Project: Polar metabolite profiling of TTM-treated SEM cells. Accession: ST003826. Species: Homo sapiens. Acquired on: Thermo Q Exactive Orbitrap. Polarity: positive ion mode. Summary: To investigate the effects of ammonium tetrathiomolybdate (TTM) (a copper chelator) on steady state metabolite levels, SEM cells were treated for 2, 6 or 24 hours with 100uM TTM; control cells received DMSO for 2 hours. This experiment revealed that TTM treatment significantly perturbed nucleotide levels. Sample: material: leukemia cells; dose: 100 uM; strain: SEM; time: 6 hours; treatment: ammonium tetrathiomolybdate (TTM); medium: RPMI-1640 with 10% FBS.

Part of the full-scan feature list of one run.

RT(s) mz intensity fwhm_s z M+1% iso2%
674 407.130 1.4e5 9 - - -
674 484.132 1.2e5 82 - - -
674 476.105 1.1e5 37 - - -
674 301.056 9.9e4 21 - - -
675 350.157 8.4e5 12 1 16 -
675 242.642 7.6e5 21 - - -
675 390.104 4.1e5 68 - - -
675 170.101 3.6e5 29 - - -
675 342.104 3.0e5 35 - - -
675 362.072 2.3e5 57 - - -
675 261.061 1.7e5 17 - - -
675 412.146 1.5e5 22 - - -
675 297.193 1.3e5 245 - - -
675 379.099 1.3e5 30 - - -
675 421.109 1.2e5 29 - - -
675 98.097 1.1e5 184 - - -
675 400.110 9.9e4 66 - - -
676 346.078 3.2e5 99 - - -
676 267.062 2.7e5 17 - - -
676 331.078 1.7e5 33 - - -
676 390.066 1.1e5 7 - - -
676 199.181 1.1e5 23 - - -
677 344.061 1.9e5 87 - - -
677 393.115 1.8e5 63 - - -
677 213.051 1.5e5 14 - - -
677 273.072 1.5e5 45 - - -
680 365.111 7.4e5 10 - - -
680 243.144 2.0e5 20 - - -
680 364.115 1.6e5 8 - - -
680 217.046 1.5e5 14 - - -
680 185.056 9.5e4 19 - - -
680 116.144 9.4e4 276 - - -
681 181.098 1.8e5 48 - - -
681 358.098 1.6e5 15 - - -
681 245.114 1.5e5 34 - - -
681 482.115 1.3e5 42 - - -
681 484.278 1.3e5 14 - - -
681 185.064 1.2e5 47 - - -
682 288.072 9.3e5 26 1 12 -
682 237.120 9.1e5 17 - - -
682 411.125 6.9e5 16 - - -
682 364.088 4.0e5 78 - - -
682 361.089 2.7e5 19 - - -
682 370.099 2.3e5 40 - - -
682 243.135 1.9e5 62 - - -
682 156.030 1.8e5 65 - - -
682 356.062 1.4e5 49 - - -
682 354.084 1.4e5 48 - - -
682 259.057 1.3e5 16 - - -
682 404.141 1.1e5 19 - - -
682 262.056 1.0e5 21 - - -
682 363.052 1.0e5 13 - - -
682 373.088 9.9e4 10 - - -
682 303.119 9.5e4 39 - - -
683 337.088 4.8e5 40 - - -
683 280.067 4.0e5 44 - - -
683 181.009 3.0e5 37 - - -
683 289.067 2.6e5 15 - - -
683 386.072 1.7e5 59 - - -
683 467.998 1.2e5 14 - - -
683 331.115 1.1e5 12 - - -
683 349.088 1.0e5 22 - - -
684 302.051 1.3e5 71 - - -
684 317.109 9.6e4 12 - - -
686 442.099 1.1e5 31 - - -
687 164.129 1.5e5 42 - - -
688 279.083 1.0e5 18 - - -
688 295.086 9.8e4 14 - - -
689 174.040 1.4e5 26 - - -
689 359.061 9.3e4 74 - - -
690 405.067 1.4e5 8 - - -
690 464.105 1.3e5 76 - - -
690 708.514 1.1e5 8 - - -
690 494.116 1.0e5 100 - - -
691 243.062 2.8e5 16 - - -
691 174.998 2.0e5 27 - - -
691 452.105 1.5e5 125 - - -
691 344.110 1.5e5 21 - - -
691 364.100 1.3e5 14 - - -
693 310.078 9.1e5 19 - - -
693 709.793 1.9e5 40 - - -
693 274.068 1.8e5 15 - - -
693 187.036 1.5e5 9 - - -
693 211.020 1.4e5 21 - - -
693 710.223 1.4e5 54 - - -
693 722.512 1.1e5 89 - - -
693 474.088 1.0e5 6 - - -
694 252.072 8.5e5 15 - - -
694 313.067 5.0e5 12 - - -
694 340.088 4.0e5 22 - - -
694 382.099 3.6e5 76 - - -
694 434.094 2.1e5 52 - - -
694 380.083 2.0e5 73 - - -
694 303.033 1.9e5 18 - - -
694 319.078 1.7e5 29 - - -
694 404.083 1.7e5 89 - - -
694 298.077 1.7e5 28 - - -
694 410.094 1.6e5 126 - - -
694 238.039 1.1e5 8 - - -
694 309.102 9.8e4 8 - - -
695 446.094 1.7e5 98 - - -
695 156.991 1.5e5 13 - - -
696 255.009 1.0e5 22 - - -
697 195.026 2.3e5 16 - - -
697 348.057 1.1e5 33 - - -
697 247.045 1.0e5 11 - - -
697 152.035 9.5e4 46 - - -
698 318.046 4.5e5 49 - - -
698 203.151 2.8e5 26 - - -
698 164.067 2.5e5 19 - - -
700 307.078 5.0e5 15 - - -
700 123.041 3.7e5 18 - - -
700 240.072 3.5e5 14 - - -
700 613.161 2.7e5 18 1 32 -
700 211.003 2.3e5 19 - - -
700 709.937 2.1e5 18 - - -
700 160.181 1.5e5 30 - - -
700 190.035 1.5e5 32 - - -
700 300.036 1.3e5 34 - - -
700 228.976 1.1e5 11 - - -
701 245.027 3.2e5 18 - - -
701 619.168 2.1e5 18 - - -
701 375.056 2.1e5 27 - - -
701 314.051 1.9e5 22 - - -
701 223.045 1.6e5 14 - - -
701 253.104 1.4e5 37 - - -
701 345.045 1.2e5 33 - - -
701 590.092 1.1e5 14 - - -
701 383.130 9.9e4 35 - - -
702 710.080 2.5e5 6 - - -
702 268.067 1.4e5 35 - - -
703 251.116 1.5e5 16 - - -
705 506.961 6.4e5 19 1 11 -
705 528.942 1.4e5 22 - - -
705 561.971 1.2e5 21 - - -
705 454.098 1.1e5 18 - - -
705 360.056 1.1e5 59 - - -
707 122.082 1.0e5 19 - - -
707 147.092 9.8e4 316 - - -
708 216.051 6.2e5 20 - - -
708 391.088 1.3e5 15 - - -
709 144.066 5.9e5 92 - - -
709 290.051 3.6e5 28 - - -
709 375.104 3.0e5 19 - - -
709 245.077 1.6e5 13 - - -
709 343.067 1.5e5 43 - - -
709 229.032 1.1e5 8 - - -
709 530.036 1.1e5 20 - - -
710 207.109 7.2e5 32 - - -
710 211.108 6.0e5 56 1 13 -
710 257.092 4.5e5 14 - - -
710 214.228 1.1e5 397 - - -
711 249.072 3.3e5 13 - - -
711 230.991 2.2e5 11 - - -
711 289.115 1.4e5 13 - - -
711 147.029 1.2e5 12 - - -
713 444.033 4.7e5 26 - - -
713 193.035 3.6e5 12 - - -
713 175.024 2.7e5 12 - - -
714 265.075 1.1e5 15 - - -
715 322.078 7.6e5 18 1 14 -
715 367.095 1.1e5 247 - - -
716 215.081 8.8e5 13 - - -
716 324.093 7.9e5 18 1 11 -
716 271.057 3.9e5 39 - - -
716 115.039 1.1e5 63 - - -
717 365.120 1.3e5 19 - - -
717 103.131 1.1e5 183 - - -
718 142.939 1.0e5 12 - - -
720 310.009 1.5e5 12 - - -
720 97.992 1.4e5 47 - - -
720 272.039 1.2e5 18 - - -
720 298.077 1.2e5 19 - - -
721 126.055 5.8e5 80 - - -
721 206.067 2.4e5 20 - - -
721 292.983 1.0e5 9 - - -
722 505.977 2.8e5 22 - - -
722 95.061 2.4e5 87 - - -
722 320.062 1.8e5 70 - - -
722 285.040 1.5e5 11 - - -
722 393.144 9.9e4 14 - - -
723 356.083 1.8e5 53 - - -
723 543.961 9.8e4 23 - - -
724 112.051 1.0e5 36 - - -
725 331.078 3.5e5 15 - - -
727 125.071 8.8e5 86 - - -
727 245.027 6.5e5 15 - - -
727 240.072 3.5e5 13 - - -
727 350.072 2.8e5 91 - - -
727 322.993 2.6e5 28 - - -
727 205.035 2.3e5 15 - - -
727 378.067 1.1e5 42 - - -
727 261.001 1.0e5 13 - - -
727 340.029 9.5e4 42 - - -
729 368.083 2.7e5 33 - - -
730 606.087 1.4e5 14 - - -
731 341.004 1.9e5 27 - - -
731 236.999 9.5e4 22 - - -
732 390.066 1.4e5 32 - - -
734 709.936 1.1e5 15 - - -
735 200.104 3.3e5 42 - - -
736 301.067 1.5e5 31 - - -
736 372.115 1.3e5 28 - - -
736 476.105 9.8e4 90 - - -
737 377.071 2.4e5 26 - - -
737 292.103 1.4e5 18 - - -
737 400.146 1.3e5 29 - - -
738 375.104 2.2e5 18 - - -
741 208.046 5.3e5 21 - - -
741 306.094 1.6e5 15 - - -
743 243.098 1.1e5 63 - - -
745 241.119 2.7e5 52 - - -
745 422.094 1.6e5 111 - - -
745 343.028 1.6e5 14 - - -
745 338.072 1.5e5 91 - - -
748 210.101 1.3e5 127 - - -
749 188.176 5.8e5 71 - - -
749 189.160 2.0e5 28 - - -
749 243.966 1.2e5 17 - - -
749 988.828 1.1e5 17 - - -
749 395.094 1.1e5 17 - - -
749 128.144 1.1e5 256 - - -
750 424.104 1.8e5 9 - - -
752 341.049 2.0e5 30 - - -
752 170.093 1.8e5 141 - - -
752 336.057 1.5e5 32 - - -
752 988.474 1.0e5 15 - - -
752 354.068 9.8e4 41 - - -
754 167.082 4.7e5 82 1 10 -
754 369.251 2.2e5 30 - - -
754 376.050 1.8e5 38 - - -
754 309.046 1.8e5 14 - - -
756 988.708 1.2e5 28 - - -
757 397.090 1.1e5 52 - - -
760 988.531 1.4e5 14 - - -
763 545.984 2.7e5 21 - - -
763 364.125 1.8e5 26 - - -
763 184.109 1.8e5 65 - - -
763 373.039 1.5e5 18 - - -
763 154.098 1.1e5 71 - - -
763 152.057 1.1e5 25 - - -
768 339.057 3.6e5 14 - - -
768 384.115 1.7e5 15 - - -
768 371.094 1.7e5 18 - - -
768 133.098 1.4e5 31 - - -
768 988.414 1.0e5 11 - - -
768 115.087 1.0e5 86 - - -
769 278.088 2.9e5 15 - - -
769 213.001 9.8e4 11 - - -
770 249.072 1.5e5 13 - - -
770 988.768 1.1e5 8 - - -
770 456.100 1.0e5 31 - - -
771 259.129 9.8e5 47 1 13 -
771 197.093 4.3e5 73 - - -
771 191.140 1.1e5 70 - - -
775 333.044 1.5e5 31 - - -
775 356.120 9.9e4 18 - - -
782 156.085 2.0e5 48 - - -
784 144.102 2.7e5 28 - - -
784 230.122 1.7e5 34 - - -
788 161.129 5.9e5 28 - - -
788 157.170 4.0e5 98 - - -
788 276.994 1.3e5 13 - - -
789 317.135 9.3e4 46 - - -
790 160.076 1.1e5 96 - - -
791 324.093 1.8e5 14 - - -
791 279.035 1.3e5 13 - - -
791 193.144 1.0e5 401 - - -
793 301.017 1.7e5 13 - - -
797 356.083 2.0e5 18 - - -
800 309.047 9.9e4 30 - - -
801 289.140 6.0e5 33 1 14 -
803 331.028 1.7e5 33 - - -
807 219.098 1.8e5 37 - - -
807 392.120 1.1e5 19 - - -
807 228.106 9.7e4 65 - - -
812 255.098 1.3e5 43 - - -
813 227.103 8.9e5 61 - - -
815 665.130 9.0e5 11 1 28 8
815 366.042 4.2e5 15 1 13 -
815 194.045 3.0e5 14 - - -
815 258.061 2.5e5 14 - - -
815 425.141 2.0e5 13 - - -
815 555.149 1.6e5 14 - - -
815 492.184 1.0e5 11 - - -
816 380.131 5.7e5 13 1 15 -
816 276.072 4.5e5 13 1 11 -
816 286.056 3.3e5 13 - - -
816 212.056 2.6e5 15 - - -
816 382.016 1.0e5 15 - - -
817 287.124 1.9e5 51 - - -
819 257.114 3.8e5 57 - - -
819 286.249 1.0e5 241 - - -
819 240.051 9.4e4 12 - - -
820 117.139 1.2e5 365 - - -
820 269.100 1.2e5 219 - - -
821 246.182 3.1e5 27 - - -
821 373.161 1.8e5 26 - - -
822 317.110 9.4e4 9 - - -
832 130.087 7.0e5 26 1 8 -
832 317.062 1.7e5 25 - - -
832 206.093 1.5e5 72 - - -
832 129.103 9.3e4 47 - - -
833 154.124 1.9e5 34 - - -
833 230.114 1.2e5 67 - - -
834 236.103 1.7e5 56 - - -
835 266.114 1.4e5 47 - - -
835 84.081 1.1e5 36 - - -
838 176.092 3.0e5 38 - - -
840 275.124 4.0e5 73 - - -
841 128.071 1.1e5 57 - - -
851 203.103 1.2e5 76 - - -
852 246.117 2.4e5 26 - - -
855 175.110 2.7e5 14 - - -
855 189.088 1.7e5 38 - - -
859 70.065 1.4e5 11 - - -
861 213.088 1.2e5 38 - - -
862 243.098 2.8e5 46 - - -
862 305.135 2.8e5 28 - - -
862 138.106 1.9e5 28 - - -
864 116.071 5.2e5 35 - - -
864 304.030 2.6e5 15 - - -
864 127.098 1.2e5 32 - - -
864 326.012 1.1e5 15 - - -
864 179.091 1.1e5 13 - - -
865 176.117 1.0e6 28 1 7 -
865 158.093 8.1e5 35 - - -
865 130.098 6.0e5 28 - - -
865 197.101 5.7e5 26 - - -
865 184.130 2.6e5 27 - - -
865 219.083 2.4e5 25 - - -
865 112.087 1.4e5 58 - - -
866 184.124 8.9e5 27 - - -
866 70.065 1.9e5 26 - - -
866 157.109 1.2e5 28 - - -
867 175.113 5.0e5 5 - - -
867 175.130 1.8e5 33 - - -
867 253.097 1.4e5 27 - - -
867 252.138 1.3e5 228 - - -
867 175.104 1.2e5 16 - - -
869 185.136 1.4e5 31 - - -
869 185.121 1.2e5 24 - - -
871 167.104 1.3e5 29 - - -
871 122.085 1.1e5 29 - - -
873 175.113 3.5e5 13 - - -
873 207.110 1.5e5 28 - - -
873 260.124 1.4e5 37 - - -
880 421.336 1.4e5 347 - - -
884 175.113 1.7e5 14 - - -
886 183.077 1.5e5 58 - - -
894 189.135 2.5e5 24 - - -
901 341.219 1.0e5 255 - - -
911 272.144 9.6e4 211 - - -
917 205.082 1.4e5 36 - - -
919 179.036 1.0e5 33 - - -
929 147.077 3.5e5 5 - - -
929 104.107 2.3e5 5 - - -
929 219.098 1.6e5 5 - - -
929 129.066 1.3e5 14 - - -
929 189.088 1.1e5 7 - - -
938 114.075 8.1e5 70 1 9 -
938 113.067 9.9e4 48 - - -
942 114.068 1.1e5 49 - - -
945 96.045 1.5e5 78 - - -
951 383.218 9.5e4 175 - - -
953 313.176 1.1e5 132 - - -
955 185.093 9.1e5 5 - - -
955 147.077 5.8e5 5 - - -
955 201.088 2.7e5 5 - - -
955 177.088 2.2e5 5 - - -
955 104.107 1.9e5 5 - - -
955 117.066 1.8e5 5 - - -
955 258.111 1.5e5 8 - - -
955 159.077 1.4e5 15 - - -
955 203.103 1.4e5 6 - - -
955 173.093 1.2e5 9 - - -
955 171.077 1.1e5 5 - - -
955 199.108 1.1e5 9 - - -
957 114.068 9.3e4 20 - - -
961 229.200 9.5e4 135 - - -
962 146.981 5.3e5 345 - - -
962 313.144 1.5e5 343 - - -
962 169.134 1.2e5 137 - - -
962 123.081 1.1e5 424 - - -
962 113.068 9.8e4 50 - - -
962 217.192 9.3e4 64 - - -
963 279.160 2.6e5 420 - - -
964 448.365 1.1e5 83 - - -
964 273.254 9.6e4 64 - - -
966 284.197 5.0e5 70 - - -
966 168.139 3.9e5 320 1 15 -
968 327.009 3.9e5 346 - - -
968 331.003 1.3e5 259 - - -
969 172.134 1.0e6 190 1 10 -
969 152.048 9.4e5 725 - - -
969 75.100 6.1e5 399 - - -
969 276.196 2.8e5 324 - - -
969 193.134 2.6e5 319 - - -
969 226.181 2.6e5 296 1 14 -
969 218.187 2.3e5 243 - - -
